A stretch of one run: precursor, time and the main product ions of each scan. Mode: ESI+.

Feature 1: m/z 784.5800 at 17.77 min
184.0475/100
185.0247/18
186.0280/4
503.2956/1
521.3843/1

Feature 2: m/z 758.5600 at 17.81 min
124.9999/2
184.0737/100
185.0774/23
186.0780/10

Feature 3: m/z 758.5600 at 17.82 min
184.0531/100
185.0539/26
186.1080/7
281.1220/1
503.1367/1

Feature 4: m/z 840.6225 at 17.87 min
238.0485/11
500.3036/14
504.3943/13
544.3824/11
556.3428/27
560.3953/22
655.6108/15
657.5282/19
667.3633/16
710.5261/21
739.5063/18
780.5754/27
781.6183/63
782.7377/100
804.6707/13
808.6613/25
822.7213/44
823.6444/16

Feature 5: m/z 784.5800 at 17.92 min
184.0623/100
185.0703/20
186.0496/4

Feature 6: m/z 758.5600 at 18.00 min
184.0206/100
185.0174/26
186.0266/8

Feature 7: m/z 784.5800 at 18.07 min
184.0644/100
185.0357/18
186.0607/4
724.5336/5
725.5205/4
767.5397/1

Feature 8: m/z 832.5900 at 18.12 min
184.1076/100
355.1677/1
546.4952/2
649.7269/2
772.7004/5
773.6082/14
814.7878/2
815.7052/2

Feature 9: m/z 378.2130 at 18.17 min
97.1363/35
99.0684/66
101.0784/29
113.1030/37
115.0588/25
141.1040/27
142.1279/13
157.1069/37
195.1917/13
231.1411/12
248.2182/48
300.8624/11
318.2939/12
334.3304/13
342.2292/12
343.2277/19
360.3532/100
361.2833/90

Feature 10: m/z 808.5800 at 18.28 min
184.0416/100
185.0422/14
186.0999/2
551.4340/1

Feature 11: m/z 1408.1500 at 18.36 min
367.1918/1
685.7079/2
686.6554/2
703.7367/94
704.6948/100
705.6517/19
717.6691/4
718.6954/4
806.7560/1
807.8091/1
886.2181/8
886.8470/57
887.7639/89
888.7371/19

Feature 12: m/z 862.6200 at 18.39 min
502.5622/1
520.5281/39
538.4898/13
682.6587/2
700.7095/3
844.6691/100
845.6139/1

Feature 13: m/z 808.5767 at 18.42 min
184.0502/100
185.0595/17
186.0474/2
497.4283/1
551.4594/1

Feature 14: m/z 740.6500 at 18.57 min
184.0709/100
185.0406/25
186.0315/9
520.6021/1
599.6032/3
710.8489/18
711.6998/2
721.8082/3
722.7120/15
740.6608/7

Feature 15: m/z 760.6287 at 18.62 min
146.9821/10
184.0737/14
185.0773/3
186.0777/1
537.5705/3
555.5822/2
576.5566/2
577.5637/100
701.5567/48
760.6304/4

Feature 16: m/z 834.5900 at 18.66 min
184.0455/100
185.0533/20
186.1155/5
578.2456/2
649.7403/1
752.6884/4
775.0030/3
775.7341/5
816.3168/2
817.5372/3
826.1635/1

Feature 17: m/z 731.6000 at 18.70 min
184.0756/100
185.0741/32
186.0572/11
682.1866/1
713.6671/20

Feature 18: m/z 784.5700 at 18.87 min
184.0813/100
185.0419/21
186.0724/3

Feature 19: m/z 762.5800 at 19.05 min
125.0000/4
127.0036/1
184.0737/100
185.0773/44
186.0781/46
187.0815/11
188.0827/2

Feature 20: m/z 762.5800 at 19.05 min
184.0947/100
185.0594/47
186.0608/48
187.1547/11
188.0706/1
499.4930/1
503.4800/1
504.6087/1

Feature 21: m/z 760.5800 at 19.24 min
184.0723/100
185.0650/25
186.0394/10

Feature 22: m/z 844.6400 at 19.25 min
184.0979/9
325.2676/1
455.2921/1
502.4493/2
519.2983/1
744.6185/1
784.6965/2
785.7870/25
786.6520/86
787.3740/2
795.6270/2
806.6268/100
807.5955/27
809.5096/1
815.6884/3
826.7279/2
844.6281/9

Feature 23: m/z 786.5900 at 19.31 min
184.0713/100
185.0588/18
186.0712/4
523.4587/1

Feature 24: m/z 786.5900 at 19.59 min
184.0391/100
185.0356/16
186.0951/3
529.3974/1

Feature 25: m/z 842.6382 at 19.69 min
184.0770/12
528.4459/1
550.3891/4
624.4355/1
659.6277/3
782.5882/17
783.5815/80
784.6332/100
791.4813/2
807.6701/1
815.8196/2

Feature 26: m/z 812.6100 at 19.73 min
184.0628/100
185.0112/16
186.0211/2
523.3589/1
752.5919/1

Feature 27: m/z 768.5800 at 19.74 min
184.0366/100
185.0349/19
186.0526/3
480.3506/1
481.4356/2
526.3513/4
527.3419/8
528.3392/2
709.4687/3

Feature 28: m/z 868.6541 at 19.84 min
452.8344/1
462.4021/1
463.5042/2
528.4908/3
529.5330/1
555.4694/1
612.3895/2
685.6211/3
696.5703/1
808.6707/14
809.5609/9
810.6923/100
830.6425/1
832.9283/3
833.6174/1
838.2141/1
850.9138/2
851.6705/6

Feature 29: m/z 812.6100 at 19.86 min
184.0722/100
185.0690/18
186.0240/3
522.4890/1
523.4262/2

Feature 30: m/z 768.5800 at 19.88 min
184.0039/100
185.0437/23
186.0567/6
264.2808/1
480.3734/1
481.4116/1
526.3010/3
527.3439/6
528.4406/5
587.7357/2
588.7524/1
605.5963/1
627.6970/4
708.5942/1
709.5089/6

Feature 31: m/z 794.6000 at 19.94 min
184.0515/100
185.0502/17
186.0780/2
506.3885/1
507.3846/2
526.3953/4
527.3692/7
528.3444/2
611.5590/6
735.5514/45

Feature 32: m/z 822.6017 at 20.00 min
184.0475/100
510.5057/1
552.4409/1
639.5457/3
681.4909/1
763.5350/52
764.6549/5
804.5334/2

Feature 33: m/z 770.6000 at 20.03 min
184.0465/100
185.0206/19
186.0470/3
483.3527/1
646.5532/2

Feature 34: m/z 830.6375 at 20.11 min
104.1073/4
123.9290/3
146.9820/17
184.0737/64
185.0772/6
201.2502/3
256.1718/3
381.1721/3
590.1633/4
605.5273/3
607.4561/4
646.5566/13
647.5615/100
662.4676/3
697.8133/3
737.8793/3
771.5586/23
827.1183/3

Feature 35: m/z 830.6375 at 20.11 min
184.0351/4
504.3804/2
530.6122/1
647.6691/8
689.7858/1
707.4590/2
764.6962/4
770.8487/9
771.6511/100
772.7735/12
790.7379/1
791.8542/2
794.7270/2
795.7347/1
801.6176/1
812.7297/3
813.7311/2
816.6792/2

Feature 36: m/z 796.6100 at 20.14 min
184.1034/100
185.0447/16
186.0619/2
612.6430/2
736.6154/10
737.6401/3

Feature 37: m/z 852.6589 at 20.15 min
464.4426/12
488.4532/6
490.2818/24
611.4704/9
669.6648/12
767.9044/11
773.1196/7
792.6541/13
793.6962/53
794.7051/100
816.6738/9
817.7044/18
818.5969/7
824.3943/7
832.7895/8
833.7555/9
834.7551/22
835.8311/12

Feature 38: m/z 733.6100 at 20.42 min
184.0940/100
185.0788/28
186.0723/13
587.6384/2
609.5947/5
715.6530/16

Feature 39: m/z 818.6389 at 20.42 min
184.0239/24
478.3163/7
479.2368/3
480.3013/1
504.3975/4
507.4076/2
526.4548/3
581.6359/1
653.7457/2
675.2593/2
676.5696/5
677.4932/2
690.1826/12
691.0405/3
758.6191/2
759.5972/9
760.6115/100
800.7649/3

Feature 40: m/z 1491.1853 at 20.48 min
713.5978/2
731.6537/54
745.6656/3
760.6249/73
774.6719/9
863.8584/2
884.7240/1
914.6648/1
943.0894/9
943.7161/100

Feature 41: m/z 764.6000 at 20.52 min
104.1067/1
124.9999/4
127.0046/1
184.0737/100
185.0773/41
186.0780/42
187.0815/9
188.0830/1

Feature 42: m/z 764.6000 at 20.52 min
184.0342/100
185.0451/59
186.0324/56
187.0491/15
188.0996/2
476.8270/2
478.2997/3
504.3914/4
505.4170/1
577.5822/1
624.0216/3
637.0708/9
721.4598/2
735.5894/4

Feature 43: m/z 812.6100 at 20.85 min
184.0657/100
185.0361/17
186.0794/2
525.4203/1

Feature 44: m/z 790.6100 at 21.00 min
124.9999/4
184.0735/100
185.0771/40
186.0779/41
187.0812/7
188.0825/1

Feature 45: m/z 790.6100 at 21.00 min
184.0214/100
185.0202/41
186.0327/33
187.0952/8
526.5415/2
527.4782/1

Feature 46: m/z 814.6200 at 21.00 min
184.0746/100
185.1223/15
186.0802/6
505.3867/2
506.4371/3
558.2689/1
603.5628/1
673.9205/3

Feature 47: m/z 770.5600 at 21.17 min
95.0856/2
104.1078/2
119.0860/2
130.9324/2
146.9821/19
169.8681/2
184.0736/100
185.0781/2
204.1819/2
341.3064/6
342.3093/11
343.3134/4
545.8187/2
565.5170/8
587.5019/9
629.5423/18
711.4881/4
730.6285/2

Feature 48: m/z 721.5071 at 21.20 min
134.8265/4
184.0736/100
185.0778/24
186.0777/15
242.7511/3
280.3031/6
305.9941/4
322.8731/3
322.8961/3
378.7344/4
415.9440/4
438.3445/3
438.3703/3
554.7880/5
641.4849/4
655.3594/4

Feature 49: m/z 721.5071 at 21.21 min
184.1002/100
185.1045/25
186.0913/26
280.2710/7
284.2936/5
461.1628/8
464.1783/15
479.3641/5
532.1976/5
561.5858/6
575.6823/5
597.5035/22
647.7742/7
661.6863/5
663.6091/13
685.7708/9
703.5596/22
704.4911/5

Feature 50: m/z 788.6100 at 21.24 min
184.0576/100
185.0733/20
186.0739/5
525.4844/2

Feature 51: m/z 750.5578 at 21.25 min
125.0002/2
146.9821/13
184.0737/100
185.0773/20
186.0782/6
387.2893/1
603.5350/2
604.5376/3
625.5172/1
626.5217/5

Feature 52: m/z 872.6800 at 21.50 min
146.9822/10
184.0737/100
185.0773/11
186.0776/3
282.0417/3
310.0026/4
345.2094/3
504.3390/3
506.3622/4
528.3445/7
591.5286/3
626.3159/4
629.5526/9
651.5319/11
791.4985/2
812.5420/3
834.6059/2
850.5685/5

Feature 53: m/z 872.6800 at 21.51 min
184.1534/10
490.4705/8
492.4935/6
504.4402/2
528.3397/3
602.4444/2
689.6500/3
812.6161/18
813.6655/24
814.7159/57
816.7369/2
834.7231/100
835.7020/31
836.7237/2
842.6995/2
843.8746/3
854.6696/5
855.6314/9

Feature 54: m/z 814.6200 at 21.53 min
184.0892/100
185.0385/18
186.0293/3
525.4691/2
771.6118/2

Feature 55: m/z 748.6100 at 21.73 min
184.0539/100
185.0450/24
186.0281/9
730.6130/1
731.6341/1

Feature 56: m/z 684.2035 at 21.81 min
147.0659/8
149.0453/30
207.0328/9
221.0850/44
223.0640/7
225.0436/28
239.0955/15
266.2850/13
266.9997/8
281.0518/18
285.0104/20
292.3007/11
299.0626/13
341.0187/100
355.0709/68
359.0293/81
400.9859/15
429.0895/41

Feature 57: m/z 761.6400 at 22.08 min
184.0961/100
185.0713/29
186.0580/12
742.9537/3
743.7335/17

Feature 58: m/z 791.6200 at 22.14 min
125.0000/3
184.0737/100
185.0773/28
186.0780/17
187.0812/2

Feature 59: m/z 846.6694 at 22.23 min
184.0674/2
506.5249/2
526.4501/1
530.4118/2
532.5879/1
631.7569/1
661.8256/2
663.6802/2
690.5477/1
704.9606/3
785.7659/1
787.6725/62
788.7239/100
789.6180/1
807.7354/1
816.5262/8
829.6746/2
837.4189/7

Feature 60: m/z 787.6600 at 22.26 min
184.0831/100
185.0433/24
186.1193/6
768.8929/4
769.7076/22

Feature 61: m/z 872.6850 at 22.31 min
184.0340/6
309.3006/1
506.4917/1
689.8369/3
781.2836/1
813.0428/10
813.9258/15
814.7568/100
822.7230/1
830.9052/1
833.8441/8
834.8016/4
836.1778/3
836.9974/3
842.4593/29
843.3036/5
854.7734/5
855.7149/5

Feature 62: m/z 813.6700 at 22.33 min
184.0625/100
185.0601/18
186.0326/6
629.7515/1
794.7209/10
795.7682/18
805.0880/1

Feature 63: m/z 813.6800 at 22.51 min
184.0892/100
185.0252/11
186.1118/4
552.6989/2
667.7528/2
689.8112/3
733.6030/1
753.7401/4
754.7419/1
784.2307/1
794.7406/3
795.8827/10

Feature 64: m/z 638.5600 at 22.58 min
283.2431/2
337.2935/6
338.2793/13
339.2817/17
340.3213/14
341.3233/10
601.7525/2
602.6852/3
603.5720/87
604.3572/1
620.5510/6
621.5629/100

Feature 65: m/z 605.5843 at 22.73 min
299.2444/56
300.2356/2
345.3286/2
346.3352/44
569.6193/3
570.5612/58
586.5714/1
588.4995/100
589.1917/2

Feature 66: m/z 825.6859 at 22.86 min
184.0531/100
185.0417/1
642.7330/2
764.9122/2
765.6855/8
766.6954/34
796.1025/7
796.7593/4
807.7889/23

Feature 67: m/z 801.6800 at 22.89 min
184.0669/100
185.0479/18
186.0685/4
782.6733/13
783.6987/10

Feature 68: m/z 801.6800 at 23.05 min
184.0656/100
185.0364/11
186.1108/2
782.7708/7
783.7655/8

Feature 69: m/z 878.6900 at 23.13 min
184.0542/100
185.0859/25
186.1024/6
590.5023/1
591.5440/2
592.5192/2
640.5421/1
694.0865/1
694.8987/1
695.7399/2
818.3456/1
819.6652/2
848.6988/2
860.9786/2
861.9067/1
869.1774/2
870.0760/1

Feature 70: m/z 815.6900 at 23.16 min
184.0629/100
185.0881/24
186.0817/9
797.2057/3
797.8385/29

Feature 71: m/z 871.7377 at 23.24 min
411.1699/3
499.0896/3
597.6406/3
633.4964/9
687.8047/11
688.6908/100
689.6473/10
741.4659/5
780.7725/3
809.4284/3
812.5408/53
813.7335/27
836.1425/3
836.9792/4
841.7294/7
842.8331/5
852.6018/4
853.7286/10

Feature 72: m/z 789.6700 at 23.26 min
184.0699/100
185.0210/18
186.0201/5
770.7161/12
771.7222/10

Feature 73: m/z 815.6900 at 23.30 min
184.0632/100
185.0417/31
186.1351/9
797.6976/28

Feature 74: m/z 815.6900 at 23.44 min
184.0378/100
185.0595/27
186.1563/10
796.7626/1
797.8066/28

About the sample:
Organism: Homo sapiens
Acquired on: LTQ Velos ETD
Clinical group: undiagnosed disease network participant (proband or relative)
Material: blood plasma
Method: LC-MS/MS lipidomics positive mode
Title: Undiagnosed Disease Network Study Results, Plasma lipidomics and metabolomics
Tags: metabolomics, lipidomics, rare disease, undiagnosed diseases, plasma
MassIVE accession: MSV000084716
